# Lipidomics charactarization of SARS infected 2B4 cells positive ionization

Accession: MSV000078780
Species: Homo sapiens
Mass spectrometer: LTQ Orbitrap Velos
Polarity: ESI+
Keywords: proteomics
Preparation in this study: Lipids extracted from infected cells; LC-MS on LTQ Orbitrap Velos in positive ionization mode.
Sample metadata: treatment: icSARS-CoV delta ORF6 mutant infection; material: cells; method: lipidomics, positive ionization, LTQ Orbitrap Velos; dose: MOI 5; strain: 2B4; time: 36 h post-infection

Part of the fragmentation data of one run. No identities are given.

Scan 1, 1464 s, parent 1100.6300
289.1186:105 290.1917:107 549.3445:178 550.3199:285 551.3340:198 574.3773:118 778.4805:49 779.5421:66 794.3782:56 795.4884:100 833.6038:169 834.5198:673 835.5128:999 857.6208:73 858.6179:247 859.5274:468 911.4898:140 967.6479:49 984.6143:50 985.5801:135 1082.8417:67 1083.7633:134

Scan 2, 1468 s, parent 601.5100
203.1044:36 204.1241:35 205.2132:13 215.1120:16 266.1593:19 269.2073:45 270.2048:75 271.2090:46 288.2121:12 311.2872:19 312.2830:22 313.2628:564 314.2464:999 315.2465:553 343.2813:13 344.2402:22 345.2374:25 368.2468:22 369.2611:16 545.3210:13 583.3864:28 584.3651:16

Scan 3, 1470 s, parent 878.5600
183.9900:190 286.9720:272 510.4786:239 579.6243:168 594.4077:308 599.5053:197 605.7837:91 618.6671:118 621.4317:153 640.4262:140 679.4681:107 693.5877:240 712.4378:112 749.4136:99 822.5439:154 834.5140:101 842.6444:177 843.5818:192 844.4828:97 860.6158:999 861.6025:409 862.9838:91

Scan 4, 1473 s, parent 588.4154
132.0869:999 270.3184:22 298.2804:16 313.2821:18 314.3640:14 320.1667:17 341.3796:15 343.2230:15 392.2855:76 425.3312:48 441.3745:30 475.3470:17 518.4339:20 528.4985:19 532.3338:71 542.4058:18 544.4621:27 552.4257:32 553.3387:68 560.3275:18 570.3961:243 571.3831:302

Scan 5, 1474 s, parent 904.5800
286.9472:999 287.9057:147 341.3885:62 599.5024:106 635.4139:58 640.5956:112 644.5511:86 646.7150:92 686.7417:61 708.7038:57 738.6313:64 843.7656:76 844.6685:242 848.5580:66 860.7786:114 868.5656:177 869.5692:142 874.8237:58 875.7047:80 886.5913:963 887.6552:938 896.0117:60

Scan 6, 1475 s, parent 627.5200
157.0396:29 159.0477:27 171.0792:36 173.0834:26 185.0957:27 199.0786:27 201.1158:32 203.1292:62 204.1153:33 239.1858:28 269.1880:91 270.1831:80 271.1910:32 313.2298:40 314.2325:55 339.2851:669 340.2722:999 341.2752:898 343.2408:31 369.2524:34 370.2445:51 609.4808:32

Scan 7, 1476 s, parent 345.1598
270.2630:18 283.2327:23 288.2782:129 289.1909:204 298.2584:999 299.2445:469 300.0924:10 313.2428:20 326.2846:44 327.2372:52

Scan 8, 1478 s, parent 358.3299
87.0193:121 148.1245:21 270.3235:50 272.2522:402 273.2932:16 284.1002:15 298.2818:999 299.1920:42 301.1597:34 302.1627:129 312.2987:11 316.3129:14 340.3022:117 341.2239:21 348.8540:13

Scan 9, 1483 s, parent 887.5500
269.1898:14 270.2424:18 283.0262:24 314.2940:13 339.2664:14 340.3521:21 341.3221:13 344.2966:15 369.2690:24 370.2427:28 371.3309:19 583.3871:11 625.5511:186 626.5588:257 627.5510:999 628.2390:44 645.6543:13 851.6198:19 852.6149:15 858.6558:15 869.5898:172 870.6735:21

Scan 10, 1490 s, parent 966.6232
259.0983:252 489.1721:107 527.3210:166 545.2574:372 637.4512:120 639.4129:265 725.4098:192 747.5466:122 763.4646:440 781.4472:581 785.5298:593 803.5798:425 819.5432:822 837.5101:628 841.5978:837 859.5499:444 875.5960:360 897.6332:999 903.6692:142 915.7143:148 931.5841:677 948.6720:214

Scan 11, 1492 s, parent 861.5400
183.9823:58 508.4575:76 509.4734:73 523.2832:92 537.3835:59 566.6485:46 599.5148:106 600.5764:188 601.5131:999 619.5714:78 650.4307:45 665.8500:72 676.6479:199 717.3047:85 774.5351:52 783.9026:61 792.5985:104 801.6440:107 825.6828:131 826.5562:66 843.6051:798 844.7454:298

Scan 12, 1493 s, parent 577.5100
135.0612:118 149.1100:100 151.1032:84 237.1790:196 239.1786:516 247.2171:210 264.2069:73 265.2147:999 266.2240:97 267.2852:74 270.2827:97 313.2397:87 314.2431:79 320.2318:108 321.2551:364 341.2725:91 419.2589:110 503.3937:316 521.4504:205 541.5117:72 559.4341:507 560.4335:226

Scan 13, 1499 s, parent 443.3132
95.0850:25 99.0434:19 109.1004:20 119.0850:25 133.0641:26 143.0694:25 155.1058:51 171.1012:36 199.1321:361 200.1356:41 233.1528:51 270.2779:999 271.2812:197 288.2879:48 298.3097:115 299.3115:29 359.2570:32 387.2193:68 405.2795:19 407.2939:25 413.2998:30 424.3794:21

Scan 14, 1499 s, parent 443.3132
199.0918:21 237.1846:19 270.2520:236 271.2725:67 288.3237:24 298.2585:37 299.2692:13 317.2021:16 331.1904:57 341.0370:19 355.0995:15 359.2464:50 369.2923:31 373.1678:36 386.2672:35 387.2359:999 397.2844:41 407.3322:21 415.3350:26 424.3916:31 425.3152:206 426.2957:26

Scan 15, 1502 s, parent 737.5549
183.9906:220 211.1136:123 245.2061:132 263.1877:445 265.2031:177 301.2262:218 303.2352:170 319.2778:216 339.3102:148 350.3219:281 455.2700:176 475.2987:708 552.5403:369 583.4921:180 601.5403:644 639.5889:218 677.5311:122 681.4348:156 701.4459:173 719.4772:999 720.4969:375 728.9583:118

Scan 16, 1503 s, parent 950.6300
235.1411:52 363.1567:59 417.3922:148 475.3528:80 476.4329:114 689.5748:58 690.4603:165 708.5063:56 709.4050:162 765.5095:192 803.4529:123 807.5388:151 821.4807:283 875.6742:55 877.4817:68 890.6983:271 894.5284:95 904.6329:65 914.6700:80 915.6672:97 932.6896:372 933.7571:999

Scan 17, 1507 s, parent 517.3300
291.0770:10 292.0807:21 347.1391:83 348.1426:200 349.1454:162 403.2015:171 404.2053:795 405.2079:999 443.2635:15 459.2649:19 460.2677:166 461.2710:358 517.3337:49

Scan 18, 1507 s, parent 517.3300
403.2251:20 404.2160:68 405.2176:41 459.3412:145 460.3066:999 461.2464:655 461.9444:28

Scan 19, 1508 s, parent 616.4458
270.2197:60 298.3019:126 327.3326:81 328.3791:124 329.3114:104 330.3182:68 341.2423:118 343.2469:51 392.3500:49 404.3885:54 453.4077:60 481.5755:68 515.4004:147 560.3435:185 570.5380:57 573.4949:127 580.4407:198 581.3864:289 597.8054:199 598.5179:728 599.4445:431 607.5220:999

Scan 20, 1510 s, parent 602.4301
161.1238:128 163.0764:212 175.0906:126 239.1788:223 240.1654:230 263.1888:155 265.1986:380 272.1942:172 289.2073:185 290.2302:247 313.2312:139 319.3138:213 339.2198:146 341.2774:122 345.2665:622 346.2594:999 347.3363:171 528.5641:244 529.4862:155 546.5352:128 547.4386:147 585.5647:187

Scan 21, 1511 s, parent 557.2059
183.1125:127 270.2515:28 283.2204:13 297.1536:42 298.2750:13 339.9791:104 500.3611:13 501.3171:32 521.4166:10 538.5845:37 540.1205:999 540.9467:12

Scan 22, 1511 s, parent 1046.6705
286.2959:576 464.0840:157 477.4277:193 640.1006:176 723.5394:156 724.7176:205 727.4155:201 843.9045:277 880.7735:193 885.7735:267 920.4448:246 945.7397:199 961.9175:221 990.6582:188 1000.5916:392 1002.5652:231 1008.7642:183 1010.6397:243 1011.7508:598 1013.3391:213 1028.5815:999 1029.6471:518

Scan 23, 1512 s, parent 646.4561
132.0871:999 184.0152:109 419.4683:159 437.4615:453 476.5048:164 515.3732:145 520.4902:117 525.7816:84 559.5229:86 565.9209:88 573.3510:190 590.4973:394 591.4764:90 610.2716:158 611.5562:403 622.8101:98 627.8739:270 628.5581:899 629.4689:978 630.1557:82 637.5758:402 646.4589:358

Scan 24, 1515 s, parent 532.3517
268.2677:25 391.3672:49 411.2574:19 412.1194:25 413.3297:36 419.2077:38 420.1263:67 469.7922:21 472.3107:21 473.4779:44 474.3159:130 475.2925:259 476.2656:999 477.3218:39 486.3243:55 489.3190:24 497.3945:54 504.4045:29 513.7797:73 514.4062:191 515.3172:203 523.9218:21

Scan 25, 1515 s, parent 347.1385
197.0352:200 215.0458:46 291.0768:999 347.1390:420

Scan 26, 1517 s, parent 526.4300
195.1372:138 196.1404:88 270.2780:259 271.2813:303 272.2845:31 281.1734:36 282.1768:39 342.2260:20 343.2292:31 507.4220:513 508.4244:124 526.4356:999

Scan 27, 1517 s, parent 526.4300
195.0946:28 270.2682:175 271.2773:205 272.2576:24 281.1614:27 282.1595:28 507.4849:999 508.4702:250

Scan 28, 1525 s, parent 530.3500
267.0552:17 270.2548:32 271.2683:19 333.3216:16 389.2781:92 408.2951:26 409.4035:34 417.3546:16 418.2670:25 419.3233:16 456.3341:35 457.3872:19 473.2881:391 474.3023:528 475.2716:159 484.4489:14 485.4728:16 494.4247:14 495.4063:18 511.4960:70 512.3922:171 513.3464:999

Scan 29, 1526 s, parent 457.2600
101.0229:184 137.0953:47 217.0850:90 233.1528:80 245.1161:152 270.2777:96 273.1473:341 285.1107:69 289.0983:54 298.3097:70 299.1281:43 301.1786:564 315.2305:48 327.1214:131 339.2310:38 341.1736:210 345.1596:664 355.1892:130 357.2404:580 383.1833:644 401.2226:999 439.2458:45

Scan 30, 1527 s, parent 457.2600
237.0970:15 270.2322:14 301.1647:146 341.0931:14 345.1166:53 355.1887:23 357.2358:532 371.1689:25 373.1909:34 383.1837:50 397.2771:26 401.1888:999 401.8134:44 421.2687:27 429.2754:11 439.2641:416

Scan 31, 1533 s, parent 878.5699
184.0882:72 568.4315:560 579.6321:85 605.6576:68 611.5449:64 612.4666:69 617.4589:69 640.5127:71 655.2255:70 693.5880:193 712.4532:82 789.9019:70 791.3743:101 818.6287:135 832.4908:79 834.6423:69 835.5552:93 842.6039:145 843.6996:73 848.8259:64 860.6384:999 861.7014:454

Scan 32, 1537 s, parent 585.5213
157.0595:75 171.1413:93 185.0951:70 187.0999:68 201.1068:62 203.1512:315 213.1192:66 225.2150:118 241.1450:76 263.2269:66 269.1973:999 271.2083:156 281.2425:257 287.2115:230 297.1556:419 298.1561:376 299.2529:188 343.2650:73 353.3057:120 529.3417:97 567.4005:109 585.5252:101

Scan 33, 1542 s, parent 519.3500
235.0057:19 275.0817:20 276.0848:44 277.0874:25 331.1437:162 332.1478:414 333.1503:337 387.2056:227 388.2096:772 389.2126:999 406.2206:142 407.2232:178 419.2324:20 443.2701:32 444.2712:144 445.2750:284 462.2800:59 463.2878:109 472.3833:20 483.3812:41 488.4025:27 519.3572:37

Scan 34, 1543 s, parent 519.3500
388.2161:27 405.2310:15 406.2249:45 407.2387:20 443.2832:21 444.2908:130 445.2641:59 461.3822:157 462.2990:999 463.2284:438 463.9805:18 500.3447:70 501.3243:37

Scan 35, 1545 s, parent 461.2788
331.1247:32 355.1949:26 387.1865:256 404.4517:17 405.2047:999 405.8281:40 425.2832:52 443.2650:223

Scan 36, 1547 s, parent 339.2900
81.0714:146 83.0812:98 95.0740:178 97.0844:111 109.0690:140 111.0537:74 121.0502:177 123.0459:88 125.0583:63 135.0426:213 137.0918:53 149.0676:137 151.0675:57 163.0659:107 165.0808:76 177.1614:82 247.1819:515 265.2108:999 283.1115:259 303.2751:66 321.2375:228 322.2989:57

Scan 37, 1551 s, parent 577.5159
121.0539:17 123.0424:25 135.0473:40 137.0646:29 149.0533:31 151.0750:39 163.0867:23 165.1300:31 177.0810:18 191.1464:11 221.1889:26 237.1980:14 239.1948:272 247.1866:124 265.2053:525 297.2621:13 303.2248:24 321.2378:162 339.3256:9 503.4726:92 521.5491:22 577.5123:999

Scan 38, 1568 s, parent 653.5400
145.0340:124 157.0309:112 159.0488:120 169.0453:107 171.0580:124 183.0857:112 185.0908:138 199.0858:111 201.1066:123 211.0881:117 213.1061:114 265.2089:103 267.2147:125 294.1987:111 341.2888:856 342.2982:999 343.2960:203 367.2653:168 368.2335:195 371.2818:152 597.3939:117 635.5556:111

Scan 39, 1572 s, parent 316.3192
106.0455:243 203.1563:38 204.0923:24 256.2956:56 259.1853:68 260.0955:152 270.2605:506 288.1977:20 297.2613:347 298.2927:999 299.2178:31

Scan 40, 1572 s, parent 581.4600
237.0718:13 270.2556:999 271.2539:415 281.1037:17 337.1827:64 338.1744:34 354.3046:24 371.0411:53 469.2976:11 524.4334:13 525.3022:101 562.4715:166 563.4653:223 581.4598:592

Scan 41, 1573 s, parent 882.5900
183.9850:107 283.0143:214 287.0361:144 508.4305:59 522.4875:74 577.5141:87 621.6752:145 622.5207:619 623.4976:175 625.3616:67 626.3344:58 627.5168:62 669.5789:62 687.5753:60 697.4637:73 810.7332:59 822.6798:83 846.6717:82 847.6638:81 854.5679:138 864.5033:999 865.4194:217

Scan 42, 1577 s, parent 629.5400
171.0748:11 201.1229:10 203.1629:37 204.1589:29 267.2691:10 269.2244:58 270.2162:62 271.2276:20 287.2205:15 288.2172:14 339.3254:13 340.3911:18 341.3294:770 342.3069:999 343.2935:284 344.2518:28 345.2625:14 395.3158:16 396.3270:28 611.5099:12

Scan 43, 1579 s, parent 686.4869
175.0854:90 193.1035:72 211.0914:38 228.1421:999 347.1455:46 403.2079:153 427.2405:12 459.2851:272 613.4133:52 630.4506:22 651.4706:13 668.6292:29 669.4820:525 670.2415:21

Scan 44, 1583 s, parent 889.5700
269.1909:17 270.1902:12 341.3107:34 342.2672:50 343.2482:45 344.2496:25 345.3801:11 627.5786:182 628.5733:314 629.5645:999 853.5278:11 860.5181:15 871.6092:72 872.5091:25

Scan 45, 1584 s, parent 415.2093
91.0558:30 117.0363:15 119.0307:999 126.9976:75 133.0137:49 151.0584:20 247.0248:31 257.2111:21 259.0749:26 274.1348:14 277.0594:74 279.0711:35 288.2654:11 295.0658:282 297.2107:20 299.2128:101 313.2184:32 315.2380:11 331.1634:55 341.1671:17 359.2151:109 397.2662:78

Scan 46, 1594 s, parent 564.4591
265.1634:13 270.2543:999 271.2321:36 288.2599:20 321.1724:174 382.2856:11 508.4413:18 546.4883:505 547.4451:57

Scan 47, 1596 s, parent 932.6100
133.8965:53 147.0381:60 147.8203:62 154.8075:79 184.0728:301 191.9221:62 247.2497:63 286.9892:999 287.9934:186 402.4572:68 465.0580:58 680.3002:63 896.1081:72 923.8928:61

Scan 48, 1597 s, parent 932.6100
287.0425:999 288.0592:258 423.3574:89 547.5629:69 627.6539:163 668.8718:93 672.7481:69 691.3215:139 729.4078:86 736.7290:68 746.9067:62 747.5237:204 785.6860:116 851.8282:68 859.6664:112 876.5701:180 896.7748:112 897.7672:130 903.6888:194 914.7684:708 915.7719:198 922.6789:86

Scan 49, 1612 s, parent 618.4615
265.2233:163 279.2711:175 315.2723:82 321.2939:95 329.2984:72 335.0131:112 341.2977:148 342.2813:223 343.3068:138 476.3289:82 520.5931:66 531.3671:754 543.5494:97 544.4889:72 545.5030:67 562.4445:99 582.2371:87 583.4291:191 599.8571:245 600.5308:999 601.5042:662 609.5758:85

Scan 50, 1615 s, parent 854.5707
184.0205:300 259.1611:124 526.4441:52 544.3255:466 579.5753:92 627.6104:107 628.5625:167 654.8001:60 655.6016:727 669.5568:164 749.4352:49 756.5854:67 794.5768:222 796.7282:70 808.6851:45 818.6636:144 819.5193:115 824.1902:45 835.6417:159 836.6145:999 837.6217:357 845.6066:48

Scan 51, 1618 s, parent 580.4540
237.0314:14 265.1799:11 266.2439:11 270.2134:999 271.2334:29 281.0815:24 337.1447:99 398.3237:12 524.3430:28 525.2688:11 547.5107:23 562.4275:308 563.4593:26

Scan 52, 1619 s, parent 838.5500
627.5834:103 651.5877:71 652.6240:111 653.5787:999 654.3062:34 820.6195:26

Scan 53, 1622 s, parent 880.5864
184.0656:185 283.2747:85 570.4028:404 572.5070:59 579.7448:68 605.8660:59 608.5356:61 621.6279:122 639.7023:57 695.5076:76 706.2101:60 740.6411:59 783.0494:66 793.5617:371 821.7071:101 824.5284:68 827.6645:85 838.8513:61 844.3642:117 845.5750:108 862.5963:999 863.5958:280

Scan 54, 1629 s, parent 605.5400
135.0430:81 137.1209:54 149.0208:72 163.0956:57 247.2007:183 248.2231:54 249.2025:61 263.1869:85 264.1833:95 265.2072:999 266.1728:278 267.2133:373 319.2320:87 320.2407:106 321.2435:194 341.2740:216 342.2892:328 343.2816:167 530.5175:92 531.5325:189 549.4255:116 587.4363:194

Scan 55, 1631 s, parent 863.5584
184.1236:44 510.4376:195 511.4630:224 539.4349:36 603.5665:263 604.4141:30 611.2578:31 649.4749:58 650.5418:33 651.6688:39 652.6441:314 677.5640:97 678.5935:999 765.6922:25 776.6440:37 807.6506:27 817.7099:25 819.7414:105 827.7549:96 834.5861:103 845.6315:604 846.7459:89

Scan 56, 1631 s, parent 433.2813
98.9838:20 281.1271:11 300.3151:10 315.2276:43 327.2278:182 351.2042:10 363.2043:382 377.2590:20 397.3057:870 433.2821:999

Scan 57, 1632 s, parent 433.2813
299.3004:16 300.3072:23 311.3153:17 320.9871:28 322.9188:21 327.2356:11 363.2087:522 364.1794:15 377.2466:115 397.3151:999 398.3425:22 414.4142:10 415.3354:72 416.2321:21

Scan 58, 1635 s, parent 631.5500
145.0296:109 161.0657:97 163.0847:179 164.0863:93 175.0869:110 189.1071:123 203.1094:103 267.2087:211 268.2269:191 271.1893:156 272.2024:171 289.2314:242 290.2202:255 328.2497:109 341.2876:167 342.2917:182 343.2868:99 345.2621:706 346.2631:999 347.2638:214 556.5380:222 574.5668:121

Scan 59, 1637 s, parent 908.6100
281.0107:71 281.9783:49 282.9701:162 286.9276:107 626.6758:81 628.6875:167 629.6716:59 630.6068:60 646.5825:53 647.5304:294 648.4872:999 649.5831:90 650.5457:721 653.6371:49 683.5800:80 709.4635:57 712.6033:114 723.4493:63 817.4886:67 879.6404:535 890.4861:347 891.4388:182

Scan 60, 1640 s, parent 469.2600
363.2036:65 397.3047:49 399.1805:205 433.2819:680 469.2584:999
